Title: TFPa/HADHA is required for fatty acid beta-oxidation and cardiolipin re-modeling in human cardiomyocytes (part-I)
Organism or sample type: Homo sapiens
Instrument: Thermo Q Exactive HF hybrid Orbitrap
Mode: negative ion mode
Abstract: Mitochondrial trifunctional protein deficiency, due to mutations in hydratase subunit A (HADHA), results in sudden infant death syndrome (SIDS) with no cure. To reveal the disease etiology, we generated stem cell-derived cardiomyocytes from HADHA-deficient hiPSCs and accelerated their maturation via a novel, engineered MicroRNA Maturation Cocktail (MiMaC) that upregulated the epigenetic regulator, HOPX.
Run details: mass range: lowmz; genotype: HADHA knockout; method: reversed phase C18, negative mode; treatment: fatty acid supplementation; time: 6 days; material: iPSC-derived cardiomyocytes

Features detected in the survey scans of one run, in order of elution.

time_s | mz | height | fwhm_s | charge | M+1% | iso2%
504 | 212.097 | 1.8e5 | 10 | - | - | -
504 | 209.004 | 1.7e5 | 6 | - | - | -
504 | 212.048 | 1.5e5 | 7 | - | - | -
505 | 134.035 | 2.1e5 | 9 | - | - | -
505 | 698.472 | 1.7e5 | 7 | 1 | 44 | -
505 | 208.354 | 1.5e5 | 5 | - | - | -
505 | 749.997 | 1.3e5 | 6 | - | - | -
505 | 263.950 | 1.5e5 | 8 | - | - | -
505 | 245.068 | 1.5e5 | 3 | - | - | -
505 | 146.024 | 1.5e5 | 14 | - | - | -
507 | 119.024 | 2.3e5 | 55 | - | - | -
507 | 736.990 | 3.5e5 | 6 | 1 | 32 | -
507 | 749.496 | 1.7e5 | 7 | 1 | 47 | -
507 | 698.974 | 1.5e5 | 7 | - | - | -
507 | 712.483 | 3.2e5 | 5 | - | - | -
509 | 212.127 | 3.4e5 | 4 | - | - | -
509 | 144.056 | 2.8e5 | 39 | - | - | -
509 | 114.935 | 2.5e5 | 20 | - | - | -
509 | 212.925 | 1.6e5 | 10 | - | - | -
509 | 215.899 | 1.5e5 | 5 | - | - | -
509 | 212.132 | 8.1e5 | 20 | - | - | -
509 | 139.006 | 6.1e5 | 7 | - | - | -
509 | 605.447 | 3.2e5 | 8 | - | - | -
509 | 212.093 | 2.7e5 | 14 | - | - | -
509 | 712.985 | 1.3e5 | 3 | - | - | -
510 | 198.059 | 1.8e5 | 23 | - | - | -
511 | 450.315 | 6.8e5 | 12 | - | - | -
511 | 619.462 | 4.8e5 | 7 | - | - | -
511 | 507.376 | 3.8e5 | 8 | - | - | -
511 | 420.323 | 3.2e5 | 14 | - | - | -
511 | 473.283 | 3.0e5 | 8 | - | - | -
511 | 383.175 | 2.8e5 | 11 | 1 | 13 | -
511 | 606.448 | 1.7e5 | 3 | - | - | -
511 | 394.289 | 1.3e5 | 3 | - | - | -
511 | 403.307 | 1.3e5 | 11 | - | - | -
511 | 877.664 | 1.2e5 | 5 | - | - | -
511 | 338.198 | 1.2e5 | 7 | - | - | -
511 | 494.361 | 1.2e5 | 4 | - | - | -
511 | 726.494 | 2.1e5 | 4 | - | - | -
511 | 155.070 | 1.8e5 | 11 | - | - | -
